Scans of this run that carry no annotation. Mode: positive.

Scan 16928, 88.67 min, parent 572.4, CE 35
[239.0,24]  [273.0,67]
[371.6,58]  [387.4,43]
[397.5,20]  [415.2,34]
[511.3,87]  [532.2,23]
[538.2,23]  [555.3,999]

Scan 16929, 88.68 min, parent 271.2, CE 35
[236.1,18]  [254.1,999]
[255.3,23]

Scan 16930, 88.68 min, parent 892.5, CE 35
[353.2,187]  [373.1,142]
[461.5,61]  [480.1,68]
[594.5,65]  [681.1,186]
[771.4,232]  [820.2,89]
[831.5,164]  [875.3,999]

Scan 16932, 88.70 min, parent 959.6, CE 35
[339.5,74]  [462.3,287]
[480.3,999]  [628.5,26]
[659.7,37]  [814.2,36]
[836.7,66]  [885.6,158]
[899.6,148]  [940.8,97]

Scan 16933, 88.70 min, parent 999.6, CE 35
[559.9,999]  [585.6,313]
[638.6,163]  [656.8,186]
[696.5,557]  [737.7,282]
[863.4,383]  [913.1,671]
[941.4,178]  [966.8,775]

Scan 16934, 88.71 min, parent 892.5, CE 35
[267.4,49]  [357.1,50]
[373.1,49]  [415.3,52]
[549.1,70]  [593.3,52]
[771.3,237]  [840.4,95]
[874.1,165]  [875.4,999]

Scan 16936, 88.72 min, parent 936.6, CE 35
[399.3,114]  [409.4,93]
[532.9,72]  [549.5,83]
[593.4,82]  [611.6,82]
[655.1,105]  [815.4,109]
[875.7,94]  [919.4,999]

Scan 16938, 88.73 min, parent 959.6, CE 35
[252.0,44]  [339.1,360]
[448.0,26]  [462.5,31]
[480.2,999]  [713.5,67]
[762.5,46]  [813.0,55]
[898.0,283]  [914.2,298]

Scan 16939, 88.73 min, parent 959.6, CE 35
[312.2,121]  [339.6,106]
[463.1,103]  [480.3,999]
[481.2,318]  [628.3,446]
[704.5,75]  [779.2,66]
[826.2,81]  [898.0,137]

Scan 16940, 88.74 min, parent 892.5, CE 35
[353.2,39]  [373.2,57]
[417.2,39]  [591.2,41]
[637.4,59]  [771.3,172]
[787.4,82]  [831.1,173]
[874.9,416]  [875.6,999]

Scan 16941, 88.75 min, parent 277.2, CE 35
[163.2,106]  [175.1,127]
[193.1,239]  [207.1,400]
[217.2,284]  [221.2,326]
[231.2,111]  [235.2,157]
[241.2,401]  [259.2,999]

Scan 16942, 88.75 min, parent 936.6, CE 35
[277.3,57]  [338.9,49]
[373.2,48]  [397.3,47]
[489.4,53]  [532.9,45]
[593.2,82]  [815.4,114]
[875.5,106]  [919.4,999]

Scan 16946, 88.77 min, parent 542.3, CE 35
[292.0,17]  [326.9,19]
[400.9,12]  [407.2,40]
[483.5,999]  [524.3,56]
[525.4,26]

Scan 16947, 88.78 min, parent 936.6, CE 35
[441.2,123]  [505.1,64]
[595.7,52]  [725.4,119]
[771.5,73]  [787.1,50]
[815.3,212]  [817.7,59]
[875.4,54]  [919.3,999]

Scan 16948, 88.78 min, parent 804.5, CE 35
[254.9,32]  [590.1,42]
[593.7,44]  [681.4,57]
[683.3,48]  [688.5,37]
[699.2,114]  [760.8,40]
[786.1,215]  [787.3,999]

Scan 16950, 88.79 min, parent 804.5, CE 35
[304.1,48]  [313.0,37]
[373.3,95]  [415.3,42]
[417.2,66]  [567.5,35]
[593.0,37]  [683.4,114]
[699.3,91]  [787.3,999]

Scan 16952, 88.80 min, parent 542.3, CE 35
[229.3,17]  [357.5,14]
[367.2,22]  [481.2,18]
[483.3,999]  [493.3,17]
[501.4,18]  [511.3,28]
[523.6,30]  [524.4,49]

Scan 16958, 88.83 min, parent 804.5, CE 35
[373.1,45]  [429.4,42]
[500.5,61]  [573.5,65]
[592.6,91]  [683.4,110]
[710.5,38]  [785.5,46]
[786.8,132]  [787.4,999]

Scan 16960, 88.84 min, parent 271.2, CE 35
[83.7,41]  [149.2,106]
[161.0,58]  [212.1,50]
[227.2,103]  [231.9,38]
[237.4,44]  [241.1,34]
[252.9,84]  [255.2,999]

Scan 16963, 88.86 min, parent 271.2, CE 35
[253.2,999]  [270.9,82]

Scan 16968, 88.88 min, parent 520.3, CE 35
[184.1,189]  [502.5,999]

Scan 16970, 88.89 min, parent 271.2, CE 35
[253.1,999]  [254.0,13]
[271.1,69]

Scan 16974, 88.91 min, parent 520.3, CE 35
[184.1,158]  [502.4,999]

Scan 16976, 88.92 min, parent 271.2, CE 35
[155.0,15]  [253.2,999]
[271.1,68]

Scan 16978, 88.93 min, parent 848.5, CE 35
[395.3,190]  [489.0,96]
[529.4,48]  [639.5,63]
[725.3,58]  [727.5,60]
[803.8,67]  [806.5,52]
[830.8,631]  [831.5,999]

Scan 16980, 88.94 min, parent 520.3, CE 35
[184.1,159]  [502.4,999]

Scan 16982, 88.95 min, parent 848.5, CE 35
[373.2,83]  [417.1,49]
[576.6,66]  [595.3,55]
[725.3,40]  [727.3,70]
[740.0,47]  [743.5,46]
[830.7,45]  [831.4,999]

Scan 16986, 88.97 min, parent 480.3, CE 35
[339.3,791]  [419.2,77]
[462.3,999]  [463.0,10]

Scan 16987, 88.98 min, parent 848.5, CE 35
[353.3,114]  [373.3,73]
[397.2,129]  [429.4,108]
[549.4,74]  [713.2,153]
[727.3,290]  [743.3,105]
[831.4,999]  [832.1,128]

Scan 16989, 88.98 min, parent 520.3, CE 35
[184.0,145]  [185.1,52]
[263.4,19]  [337.3,105]
[386.6,21]  [417.4,22]
[434.6,13]  [503.5,999]
[504.4,785]  [505.4,14]

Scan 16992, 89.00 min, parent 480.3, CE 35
[265.3,10]  [339.3,583]
[419.1,79]  [462.2,999]

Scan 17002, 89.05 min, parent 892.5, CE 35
[264.9,81]  [353.2,91]
[399.3,88]  [728.1,78]
[771.2,237]  [772.3,153]
[787.5,64]  [832.0,113]
[875.4,999]  [876.3,667]

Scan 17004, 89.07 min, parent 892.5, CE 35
[373.3,91]  [374.3,68]
[551.4,72]  [621.0,56]
[631.2,57]  [772.2,182]
[847.6,111]  [849.5,76]
[875.4,884]  [876.4,999]

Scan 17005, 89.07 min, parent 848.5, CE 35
[373.3,122]  [396.8,145]
[576.4,102]  [593.6,115]
[727.5,99]  [760.9,125]
[787.1,64]  [817.7,83]
[831.4,921]  [832.4,999]

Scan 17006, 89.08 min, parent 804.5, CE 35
[355.3,82]  [551.8,84]
[578.5,69]  [664.5,79]
[683.4,225]  [684.2,84]
[689.5,93]  [743.2,132]
[787.3,999]  [788.4,860]

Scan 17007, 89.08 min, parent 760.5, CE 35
[225.3,41]  [419.3,30]
[551.5,31]  [593.2,62]
[628.0,30]  [639.5,99]
[663.2,38]  [714.6,33]
[742.3,29]  [743.3,999]

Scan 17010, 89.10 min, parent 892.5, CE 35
[264.9,44]  [353.3,44]
[373.3,74]  [397.3,41]
[549.1,50]  [771.3,176]
[831.2,99]  [873.6,44]
[874.7,108]  [875.4,999]

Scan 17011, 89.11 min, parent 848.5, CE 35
[309.1,58]  [374.2,96]
[441.3,57]  [638.3,59]
[725.5,64]  [726.8,163]
[727.7,166]  [788.1,63]
[831.3,843]  [832.2,999]

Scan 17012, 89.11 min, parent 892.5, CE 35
[295.1,52]  [373.2,122]
[374.2,47]  [441.2,51]
[481.4,73]  [739.1,69]
[771.3,142]  [772.3,76]
[875.2,554]  [876.3,999]

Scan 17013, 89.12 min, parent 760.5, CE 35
[251.2,44]  [254.5,22]
[256.3,22]  [309.2,40]
[313.0,109]  [353.2,19]
[540.3,73]  [638.9,40]
[655.3,38]  [743.3,999]

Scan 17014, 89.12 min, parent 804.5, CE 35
[309.1,120]  [353.2,75]
[373.2,87]  [507.2,71]
[550.4,111]  [593.5,88]
[683.2,170]  [684.2,290]
[787.3,999]  [788.4,867]

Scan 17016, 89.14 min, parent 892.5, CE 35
[329.2,64]  [373.2,208]
[401.4,46]  [416.9,39]
[489.2,39]  [549.2,42]
[593.4,40]  [771.2,311]
[787.3,52]  [875.3,999]

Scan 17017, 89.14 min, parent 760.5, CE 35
[251.2,41]  [353.3,35]
[373.0,107]  [441.9,34]
[488.8,44]  [548.8,30]
[593.3,33]  [639.4,72]
[659.5,29]  [743.3,999]

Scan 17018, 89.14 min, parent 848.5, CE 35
[373.3,80]  [417.1,44]
[462.2,47]  [506.1,47]
[523.2,51]  [637.6,53]
[727.5,56]  [788.0,70]
[831.3,999]  [832.4,507]

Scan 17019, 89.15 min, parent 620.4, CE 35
[170.0,33]  [278.9,33]
[309.3,40]  [419.1,46]
[479.5,32]  [484.2,40]
[559.4,35]  [574.5,31]
[602.2,33]  [603.3,999]

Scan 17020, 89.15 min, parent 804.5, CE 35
[417.5,69]  [419.5,60]
[459.2,45]  [550.1,42]
[683.4,112]  [684.3,103]
[692.5,48]  [743.9,52]
[787.3,999]  [788.2,809]

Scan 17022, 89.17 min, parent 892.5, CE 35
[311.2,42]  [353.2,35]
[373.3,91]  [442.8,28]
[463.4,28]  [485.2,59]
[491.1,36]  [771.2,138]
[831.2,64]  [875.3,999]

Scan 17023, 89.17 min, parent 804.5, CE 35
[313.4,26]  [397.6,29]
[413.6,17]  [533.2,34]
[548.9,62]  [577.4,41]
[593.3,50]  [708.7,138]
[769.3,26]  [787.4,999]

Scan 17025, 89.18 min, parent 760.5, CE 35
[268.8,62]  [373.4,108]
[391.8,123]  [425.4,122]
[580.5,70]  [598.9,67]
[639.3,143]  [640.2,94]
[743.2,335]  [744.4,999]

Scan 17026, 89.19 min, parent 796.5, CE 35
[233.5,79]  [255.0,166]
[277.2,110]  [441.3,201]
[466.4,142]  [541.2,119]
[559.6,91]  [667.7,232]
[778.5,156]  [779.4,999]

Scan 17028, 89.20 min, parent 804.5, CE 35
[327.2,104]  [357.3,58]
[365.4,36]  [370.9,45]
[399.1,41]  [477.9,36]
[549.3,41]  [683.7,92]
[740.3,37]  [787.2,999]

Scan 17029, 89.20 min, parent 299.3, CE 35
[111.0,31]  [139.9,23]
[171.2,39]  [189.3,31]
[197.1,23]  [221.2,72]
[253.3,32]  [255.5,43]
[263.1,101]  [281.2,999]

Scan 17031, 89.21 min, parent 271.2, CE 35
[143.3,92]  [177.3,91]
[179.2,160]  [185.0,79]
[203.2,115]  [217.1,309]
[226.9,148]  [237.1,93]
[254.4,187]  [255.3,999]

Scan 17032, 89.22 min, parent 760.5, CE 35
[312.9,37]  [314.0,52]
[373.5,35]  [374.3,52]
[419.4,34]  [639.4,59]
[640.3,85]  [655.9,34]
[743.3,449]  [744.4,999]

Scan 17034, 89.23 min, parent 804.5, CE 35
[353.3,54]  [373.3,83]
[417.0,67]  [489.8,73]
[637.3,57]  [683.3,49]
[725.2,116]  [743.4,44]
[768.6,63]  [787.4,999]

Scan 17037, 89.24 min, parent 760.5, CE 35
[373.2,53]  [417.5,56]
[505.9,22]  [552.4,42]
[611.6,25]  [700.7,21]
[705.8,28]  [716.3,31]
[743.3,470]  [744.4,999]

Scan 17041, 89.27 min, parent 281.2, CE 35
[183.1,62]  [185.0,44]
[197.1,57]  [211.1,45]
[221.3,37]  [223.2,78]
[225.1,41]  [239.2,60]
[245.3,242]  [263.2,999]

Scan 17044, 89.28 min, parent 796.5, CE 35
[277.0,84]  [321.4,83]
[448.2,58]  [666.9,59]
[692.5,80]  [759.8,55]
[773.8,119]  [778.0,80]
[779.3,999]  [779.9,214]

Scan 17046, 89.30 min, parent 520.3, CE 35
[184.1,189]  [502.4,999]

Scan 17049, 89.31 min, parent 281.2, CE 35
[183.0,45]  [185.0,75]
[197.1,37]  [211.1,78]
[225.1,43]  [234.9,66]
[239.1,61]  [245.3,336]
[263.2,999]  [265.2,41]

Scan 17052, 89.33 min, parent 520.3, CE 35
[184.1,175]  [502.4,999]

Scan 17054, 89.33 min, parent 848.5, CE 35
[353.3,53]  [357.1,95]
[373.3,60]  [417.2,146]
[699.4,77]  [725.5,57]
[727.3,302]  [784.7,57]
[787.3,90]  [831.3,999]

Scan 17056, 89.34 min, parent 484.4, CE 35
[265.2,15]  [313.6,14]
[327.3,41]  [335.5,11]
[361.0,16]  [424.1,11]
[448.6,10]  [466.3,91]
[467.3,999]

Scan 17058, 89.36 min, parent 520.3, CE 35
[184.0,213]  [502.5,999]

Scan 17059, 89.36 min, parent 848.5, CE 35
[353.2,76]  [373.3,29]
[417.0,51]  [441.1,33]
[489.4,43]  [699.4,29]
[727.4,132]  [743.2,47]
[787.2,71]  [831.3,999]

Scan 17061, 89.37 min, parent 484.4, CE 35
[177.2,23]  [229.3,16]
[273.2,24]  [279.8,16]
[327.2,36]  [336.8,17]
[379.5,14]  [404.7,15]
[466.8,118]  [467.4,999]

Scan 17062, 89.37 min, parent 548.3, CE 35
[175.3,22]  [271.2,60]
[289.3,45]  [363.4,999]
[376.4,56]  [443.6,25]
[504.5,30]  [514.6,22]
[529.9,155]  [530.5,222]

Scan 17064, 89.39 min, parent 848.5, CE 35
[311.1,41]  [355.1,89]
[373.3,68]  [441.2,41]
[549.1,44]  [699.4,40]
[727.3,223]  [743.1,49]
[786.7,50]  [831.3,999]

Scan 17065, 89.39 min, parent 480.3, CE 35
[321.4,19]  [339.3,737]
[343.3,21]  [363.9,21]
[400.7,16]  [419.2,53]
[433.9,30]  [436.2,15]
[462.3,999]  [463.4,28]

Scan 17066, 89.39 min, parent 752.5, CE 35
[277.3,122]  [299.1,35]
[321.1,44]  [471.3,47]
[678.7,39]  [691.5,35]
[713.3,78]  [733.9,56]
[734.7,89]  [735.4,999]

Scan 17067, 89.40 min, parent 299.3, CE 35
[194.1,25]  [197.2,24]
[222.7,34]  [238.4,28]
[246.3,30]  [255.5,29]
[264.2,255]  [277.9,46]
[282.1,999]  [283.2,71]

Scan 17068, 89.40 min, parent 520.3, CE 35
[184.0,103]  [186.2,25]
[251.0,22]  [263.4,45]
[337.3,311]  [417.1,61]
[461.4,40]  [466.5,20]
[503.5,622]  [504.4,999]

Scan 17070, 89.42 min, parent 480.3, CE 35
[251.1,26]  [269.3,15]
[287.3,14]  [327.5,26]
[339.4,999]  [419.4,80]
[439.3,27]  [444.8,20]
[462.3,904]  [465.3,22]

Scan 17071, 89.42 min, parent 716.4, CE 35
[225.1,38]  [311.3,50]
[313.1,41]  [373.2,55]
[417.1,72]  [577.4,37]
[595.2,183]  [611.2,45]
[698.8,282]  [699.4,999]

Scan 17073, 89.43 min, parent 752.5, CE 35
[275.4,71]  [277.1,79]
[305.4,67]  [321.2,60]
[323.2,70]  [397.2,60]
[598.5,74]  [608.6,58]
[734.5,135]  [735.4,999]

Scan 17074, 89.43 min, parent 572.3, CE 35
[295.3,47]  [313.2,76]
[370.7,31]  [387.4,259]
[400.3,59]  [467.3,109]
[483.5,37]  [536.4,29]
[540.2,28]  [554.2,999]

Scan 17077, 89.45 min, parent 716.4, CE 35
[225.3,38]  [311.3,36]
[313.2,48]  [373.2,44]
[416.8,57]  [595.3,89]
[655.2,61]  [672.7,46]
[681.1,33]  [699.3,999]

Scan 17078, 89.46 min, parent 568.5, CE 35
[249.0,18]  [311.4,116]
[328.4,43]  [368.4,999]
[394.6,38]  [450.5,39]
[497.3,83]  [512.2,17]
[550.4,65]  [551.2,38]

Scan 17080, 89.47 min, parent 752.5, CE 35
[277.4,82]  [309.2,102]
[353.1,45]  [530.4,51]
[634.6,47]  [682.5,49]
[706.6,46]  [713.4,233]
[733.9,89]  [735.2,999]

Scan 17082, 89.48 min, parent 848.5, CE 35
[279.3,60]  [373.2,69]
[505.2,77]  [594.6,47]
[727.2,83]  [728.5,100]
[744.5,65]  [792.7,49]
[831.3,999]  [832.3,461]

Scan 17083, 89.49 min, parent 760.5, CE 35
[225.2,25]  [264.8,27]
[373.2,32]  [417.1,36]
[595.5,26]  [639.3,149]
[655.1,25]  [699.1,31]
[742.7,129]  [743.4,999]

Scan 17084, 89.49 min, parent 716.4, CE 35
[225.1,32]  [353.0,21]
[417.0,17]  [463.3,17]
[549.2,19]  [567.0,19]
[595.2,86]  [655.3,17]
[697.6,28]  [699.3,999]

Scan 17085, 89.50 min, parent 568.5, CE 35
[311.4,109]  [328.3,30]
[368.4,999]  [374.4,38]
[394.5,34]  [437.1,27]
[450.5,19]  [510.3,22]
[519.4,18]  [551.3,47]

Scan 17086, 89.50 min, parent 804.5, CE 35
[309.2,41]  [373.2,39]
[374.1,23]  [417.7,33]
[683.3,134]  [684.4,36]
[699.3,55]  [743.4,44]
[787.3,999]  [788.4,438]

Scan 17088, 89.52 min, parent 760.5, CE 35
[309.2,45]  [353.3,37]
[373.3,54]  [396.9,31]
[417.2,22]  [549.4,40]
[639.3,132]  [699.5,30]
[725.0,21]  [743.3,999]

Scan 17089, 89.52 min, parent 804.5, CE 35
[309.1,43]  [373.1,73]
[417.1,44]  [418.2,37]
[611.3,49]  [683.5,115]
[684.4,59]  [786.7,103]
[787.3,999]  [788.4,811]

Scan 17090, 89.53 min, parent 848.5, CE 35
[309.2,69]  [373.0,98]
[419.2,87]  [508.4,71]
[593.4,65]  [611.3,66]
[727.4,193]  [825.7,110]
[831.3,999]  [832.4,759]

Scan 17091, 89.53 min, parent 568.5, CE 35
[311.4,65]  [328.2,10]
[334.9,11]  [368.3,999]
[394.6,25]  [450.5,17]
[496.7,20]  [532.3,12]
[550.3,27]  [551.3,38]

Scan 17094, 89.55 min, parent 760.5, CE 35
[225.4,17]  [265.0,19]
[353.3,38]  [373.0,73]
[417.0,73]  [460.9,27]
[562.9,23]  [639.3,99]
[655.2,24]  [743.3,999]

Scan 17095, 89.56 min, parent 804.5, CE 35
[373.3,92]  [374.3,33]
[416.9,66]  [489.4,34]
[593.0,30]  [683.4,144]
[684.3,121]  [769.3,47]
[787.3,999]  [788.3,575]

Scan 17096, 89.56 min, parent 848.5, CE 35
[373.2,93]  [402.3,50]
[417.0,53]  [727.2,197]
[728.4,103]  [743.7,63]
[782.3,61]  [788.5,61]
[831.4,999]  [832.5,948]

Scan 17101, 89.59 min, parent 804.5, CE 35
[323.1,34]  [353.1,29]
[373.2,94]  [397.1,48]
[549.3,27]  [681.4,36]
[683.3,207]  [687.3,48]
[743.4,48]  [787.3,999]

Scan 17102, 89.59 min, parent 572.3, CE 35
[271.2,51]  [295.6,40]
[313.4,139]  [385.3,40]
[387.3,335]  [467.4,299]
[543.9,37]  [553.6,57]
[554.3,999]  [555.6,45]

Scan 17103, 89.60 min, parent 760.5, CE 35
[251.2,112]  [281.3,59]
[592.9,47]  [638.0,56]
[640.5,54]  [702.6,59]
[737.9,66]  [743.1,237]
[744.3,999]  [760.6,50]

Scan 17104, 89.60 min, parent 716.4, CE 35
[309.3,34]  [373.3,48]
[413.3,28]  [417.2,29]
[505.1,34]  [555.5,42]
[595.2,48]  [596.2,36]
[699.3,999]  [700.3,622]

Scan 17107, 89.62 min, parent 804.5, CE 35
[353.2,36]  [373.1,88]
[417.0,35]  [595.5,29]
[683.3,162]  [699.4,33]
[743.4,53]  [768.9,26]
[787.2,999]  [787.9,23]

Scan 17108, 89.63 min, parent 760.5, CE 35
[235.1,51]  [594.2,30]
[639.7,89]  [640.4,76]
[656.1,48]  [723.7,44]
[726.0,54]  [731.6,39]
[743.5,356]  [744.4,999]

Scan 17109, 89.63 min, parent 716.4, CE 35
[310.1,28]  [417.1,47]
[555.6,67]  [595.3,93]
[596.5,64]  [611.4,53]
[655.4,62]  [656.3,34]
[699.2,999]  [700.4,583]

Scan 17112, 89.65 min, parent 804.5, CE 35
[251.2,25]  [309.3,21]
[353.1,31]  [373.3,63]
[417.2,28]  [683.3,149]
[699.4,29]  [743.3,27]
[769.1,21]  [787.3,999]

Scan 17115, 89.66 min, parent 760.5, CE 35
[266.3,34]  [374.0,37]
[417.1,51]  [418.1,62]
[550.1,43]  [639.3,63]
[640.4,110]  [699.5,38]
[743.3,589]  [744.4,999]

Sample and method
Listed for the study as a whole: food metagenome, blank sample
MS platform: LTQ-FT (Thermo Fisher Scientific)
This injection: organism: food metagenome; food: Cheese (Parmesan)
Project: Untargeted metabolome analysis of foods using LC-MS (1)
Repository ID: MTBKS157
